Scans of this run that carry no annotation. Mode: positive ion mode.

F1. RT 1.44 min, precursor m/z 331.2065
256.069;100.0
128.041;88.7
117.042;85.7
183.051;83.5
77.029;76.4
151.110;75.4
167.061;67.3
193.054;67.3
102.021;63.4
69.063;62.9

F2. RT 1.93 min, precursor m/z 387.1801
105.058;100.0
79.045;42.3
77.029;35.9
103.043;18.8
91.043;12.0
106.060;6.3
78.031;5.8
51.017;3.1

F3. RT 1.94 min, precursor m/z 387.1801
105.058;100.0
77.030;55.2
79.045;53.7
103.042;26.8
106.062;14.0
51.018;7.3
91.043;5.9
104.048;3.9
65.031;3.9
78.033;3.4

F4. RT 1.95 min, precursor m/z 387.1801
105.058;100.0
77.030;46.7
79.045;42.6
103.043;14.8
91.044;10.1
106.061;5.3
65.030;3.5
80.050;3.0

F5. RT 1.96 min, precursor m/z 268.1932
167.053;100.0
118.051;88.8
168.060;60.1
91.042;57.0
77.029;50.1
51.017;33.2
129.051;31.2
117.043;31.0
66.039;30.2
139.035;28.3

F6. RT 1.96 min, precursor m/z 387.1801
105.057;100.0
79.045;50.8
77.029;37.6
103.041;23.2
91.042;6.7
78.032;6.6
106.062;4.6

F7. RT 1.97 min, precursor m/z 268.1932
167.054;100.0
168.063;65.6
91.044;62.3
118.052;61.1
77.029;59.4
166.045;56.2
128.044;41.3
65.030;39.5
107.048;36.2
80.039;34.3

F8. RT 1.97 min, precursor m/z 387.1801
105.058;100.0
77.030;50.0
79.045;46.6
103.043;23.9
106.060;15.5
91.043;4.5
80.048;4.3
119.031;3.6
78.032;3.3
51.017;3.1

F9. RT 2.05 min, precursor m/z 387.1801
105.059;100.0
77.030;71.2
79.046;50.7
103.044;19.7
91.045;10.0
106.060;7.7
78.032;5.3

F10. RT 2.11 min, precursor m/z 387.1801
105.058;100.0
79.045;62.8
77.030;61.3
103.043;22.0
80.048;8.1
106.061;6.0
91.045;5.7
51.017;5.4
78.033;3.6

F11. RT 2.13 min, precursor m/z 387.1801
105.058;100.0
79.045;58.4
77.030;44.3
103.043;22.2
65.031;9.2
51.015;6.3
91.043;5.8
106.063;5.5
119.035;3.4

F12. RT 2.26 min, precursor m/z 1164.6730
1164.670;100.0
1051.585;42.3
1052.585;32.2
605.340;9.2
737.419;8.5
1053.586;8.4
1147.658;7.2
1146.649;6.7
923.466;6.1
1034.565;6.0

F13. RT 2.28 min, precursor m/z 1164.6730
1164.665;100.0
1051.583;42.9
1052.580;23.5
1053.584;9.3
1033.574;6.0
623.326;6.0
1104.603;5.8
556.283;5.5
923.450;5.5
866.452;4.8

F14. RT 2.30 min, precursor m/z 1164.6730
1164.666;100.0
1051.577;40.0
1052.582;33.0
1053.585;12.7
605.346;10.8
918.548;9.3
1147.650;8.6
1146.639;8.5
575.339;7.5
923.460;7.5

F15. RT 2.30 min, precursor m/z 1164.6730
1164.667;100.0
1051.590;41.3
1052.583;24.8
1053.584;8.9
918.549;8.4
1146.650;8.4
565.283;8.2
1033.572;8.1
1034.561;7.2
923.485;6.7

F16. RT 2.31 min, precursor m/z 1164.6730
1164.667;100.0
1051.591;55.4
1052.565;30.3
1052.606;24.6
1053.583;12.3
582.297;11.2
918.537;8.6
1147.631;8.3
1036.533;8.1
964.558;8.0

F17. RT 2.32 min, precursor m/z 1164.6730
1164.668;100.0
1051.585;44.8
1052.583;21.2
1053.584;14.4
918.539;10.0
1146.649;8.6
473.407;8.5
633.346;8.0
1033.575;7.9
752.411;7.7

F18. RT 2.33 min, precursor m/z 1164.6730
1164.666;100.0
1051.588;37.0
1052.578;29.6
1033.566;9.5
1053.588;6.7
1146.646;6.6
552.252;6.2
918.539;5.6
582.291;5.4
1036.538;5.1

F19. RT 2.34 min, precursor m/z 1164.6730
1164.675;100.0
1051.586;42.8
1052.583;33.4
1053.578;8.7
582.310;8.2
589.355;8.2
752.412;8.1
1147.661;7.9
695.388;7.7
1034.574;6.4

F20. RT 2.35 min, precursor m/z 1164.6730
1164.668;100.0
1051.582;36.2
1052.586;19.0
1053.578;7.2
589.351;6.0
1146.644;5.2
918.546;5.0
582.276;4.5
752.405;4.3
702.426;3.8

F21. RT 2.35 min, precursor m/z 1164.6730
1164.666;100.0
1051.581;41.9
1052.576;23.4
1146.652;7.5
695.376;6.3
256.217;5.6
918.528;4.8
457.218;4.8
1036.535;4.5
1053.584;4.3

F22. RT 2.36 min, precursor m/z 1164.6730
1164.674;100.0
1051.588;35.6
1052.586;28.4
1053.588;13.8
1146.663;10.0
918.551;8.3
582.291;7.6
445.288;7.5
266.153;7.1
213.081;5.5

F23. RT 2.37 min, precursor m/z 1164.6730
1164.664;100.0
1051.578;41.0
1052.585;21.5
1036.566;11.1
752.403;10.9
923.454;10.3
1033.561;9.8
590.347;8.4
1034.575;7.9
517.234;7.8

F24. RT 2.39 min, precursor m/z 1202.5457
1202.547;100.0
1089.454;65.4
1090.453;62.1
1091.471;31.5
1092.469;21.4
1071.427;19.1
1185.529;16.1
576.213;15.6
956.413;15.5
715.305;14.4

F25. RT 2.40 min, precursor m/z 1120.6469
1120.646;100.0
1007.556;84.1
1008.567;41.2
441.221;19.5
1021.579;18.6
1103.632;14.6
86.096;14.2
561.317;14.1
1009.556;13.4
625.334;12.5

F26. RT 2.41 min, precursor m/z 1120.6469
1120.640;100.0
1007.549;68.2
1008.544;31.4
1009.552;21.6
1008.583;18.3
651.352;17.1
256.224;16.4
1021.560;16.0
441.229;15.6
992.504;14.7

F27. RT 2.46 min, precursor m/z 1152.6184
1152.617;100.0
1053.540;43.3
1054.546;24.1
1055.546;16.1
1040.537;11.3
665.379;9.5
1134.599;9.5
566.294;9.3
1039.528;7.7
1135.618;7.2

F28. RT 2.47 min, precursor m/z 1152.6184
1152.611;100.0
1053.544;26.9
1054.551;20.9
1055.548;19.0
1040.530;17.9
1039.525;13.2
1135.603;8.4
683.340;7.8
1134.583;6.7
665.347;5.9

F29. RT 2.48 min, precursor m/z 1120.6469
1120.641;100.0
1007.556;50.9
1008.563;28.1
566.303;11.3
1102.617;8.9
561.323;7.3
990.539;6.6
540.289;6.1
679.390;6.0
989.539;5.9

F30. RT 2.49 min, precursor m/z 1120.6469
1120.645;100.0
1007.561;69.2
1008.566;49.4
561.326;18.1
736.406;15.5
566.312;11.5
1102.627;10.2
1009.556;10.0
874.512;9.8
554.316;8.5

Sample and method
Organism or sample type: Antarctic bacteria
MS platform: Agilent QTOF
Run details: medium: M2
Dataset: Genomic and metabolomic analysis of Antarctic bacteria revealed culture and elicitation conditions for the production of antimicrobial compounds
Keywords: Metabolome, Antarctic, Bacteria
